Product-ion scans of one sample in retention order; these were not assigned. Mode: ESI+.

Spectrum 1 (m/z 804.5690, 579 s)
169.0184:12 174.0228:11 184.0711:100 201.1661:12 226.9484:27 301.1800:11 330.1104:11 441.2282:11 498.2784:11 676.4760:11 717.4833:18 767.5001:11 785.5097:12 800.5599:11 801.5079:13 801.5958:13 802.5770:13 802.6185:16

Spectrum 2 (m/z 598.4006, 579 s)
139.1085:11 144.0745:14 182.1012:11 226.9566:17 279.1245:11 400.2410:12 426.7375:17 468.1433:11 471.2446:11 524.2786:10 542.7812:12 587.3866:11 595.3809:32 595.8652:18 595.9146:12 596.3857:30 596.8834:13 598.3940:100

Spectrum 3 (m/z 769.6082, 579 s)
184.0738:54 236.1518:24 391.2419:27 428.3315:26 500.3527:47 636.4614:27 638.4601:47 639.4609:24 640.4799:27 680.5097:25 695.5259:34 732.5687:24 733.5785:32 750.5923:45 765.5735:31 766.5826:63 767.5877:48 769.6086:100

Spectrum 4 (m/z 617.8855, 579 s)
105.8700:24 166.0765:36 181.1013:41 243.1164:27 309.1555:23 344.7404:27 419.2591:22 440.8598:23 507.2707:24 534.4763:23 546.8274:22 576.8896:26 583.3899:32 603.3876:25 608.8862:23 614.5411:23 615.4466:100 617.8892:43

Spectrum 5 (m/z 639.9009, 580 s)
147.0761:55 153.0539:78 177.1108:53 181.1019:100 182.1092:57 184.0724:65 207.1463:53 226.9490:87 245.1158:55 257.1377:66 271.1521:53 317.1502:65 320.6866:60 375.2047:58 397.2167:59 483.2663:61 599.9070:59 637.4064:58

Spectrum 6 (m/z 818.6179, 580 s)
184.0712:100 226.9581:20 260.1578:14 276.1531:20 379.2109:12 458.2702:13 483.3162:12 629.1171:13 635.4574:18 645.5013:12 688.4792:25 748.5798:14 800.6039:21 815.5177:31 815.6014:17 816.5324:28 816.5917:29 818.6094:28

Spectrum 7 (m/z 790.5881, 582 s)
146.9833:11 184.0714:100 185.0699:11 226.9516:17 274.1588:15 302.1961:11 502.3631:12 503.3690:12 528.3887:14 585.4144:11 623.4684:12 687.5254:11 754.5283:11 758.5833:11 774.5879:20 786.5184:17 787.5239:53 788.5716:32

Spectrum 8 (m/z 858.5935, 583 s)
146.9843:9 184.0716:100 185.0800:12 209.0841:10 222.0895:9 226.9613:10 288.9178:8 362.2548:8 375.9312:10 469.2933:8 597.3937:9 682.5143:9 708.8281:11 758.6230:8 789.5020:14 840.5770:16 856.5646:12 856.6122:14

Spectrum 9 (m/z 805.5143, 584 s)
184.0729:21 226.9501:11 315.1061:6 467.5403:6 497.3044:18 521.3340:6 569.3306:7 677.4307:10 718.4603:8 759.4657:23 760.4678:11 787.5051:10 801.6027:7 802.5855:14 803.4879:8 803.6181:6 803.6370:6 805.5045:100

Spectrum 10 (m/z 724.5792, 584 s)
141.0518:26 236.1483:36 355.1947:26 411.4226:30 446.3488:26 467.3538:25 474.3688:32 496.3550:31 513.4164:25 514.3619:25 516.3745:26 582.7551:26 706.5618:46 708.5790:83 709.5807:68 721.4752:34 722.4827:42 722.5495:100

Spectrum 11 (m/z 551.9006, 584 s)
131.0641:33 156.1893:30 169.0856:31 177.1107:40 197.0826:31 227.0583:36 232.1337:44 276.1496:36 314.2361:30 341.0989:41 402.2859:30 465.3181:32 541.4108:33 543.1843:31 543.8826:100 544.3685:34 548.3406:36 549.3409:45

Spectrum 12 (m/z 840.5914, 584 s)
160.1055:11 184.0719:100 185.0715:10 185.0971:11 226.9547:12 430.9782:24 498.4026:11 566.8869:13 578.3987:11 660.4779:10 683.4767:13 712.4797:13 809.6213:12 820.5608:11 827.6191:13 837.4911:15 838.5555:15 840.5879:16

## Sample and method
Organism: Cyanobacteria
Mass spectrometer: maXis
Preparation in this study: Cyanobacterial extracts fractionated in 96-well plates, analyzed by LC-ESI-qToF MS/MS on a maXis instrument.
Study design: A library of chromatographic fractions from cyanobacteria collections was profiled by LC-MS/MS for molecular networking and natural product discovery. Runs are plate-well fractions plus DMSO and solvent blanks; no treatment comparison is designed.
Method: LC-ESI-qToF MS/MS, maXis
Dataset: Cyanobacteria
Accession: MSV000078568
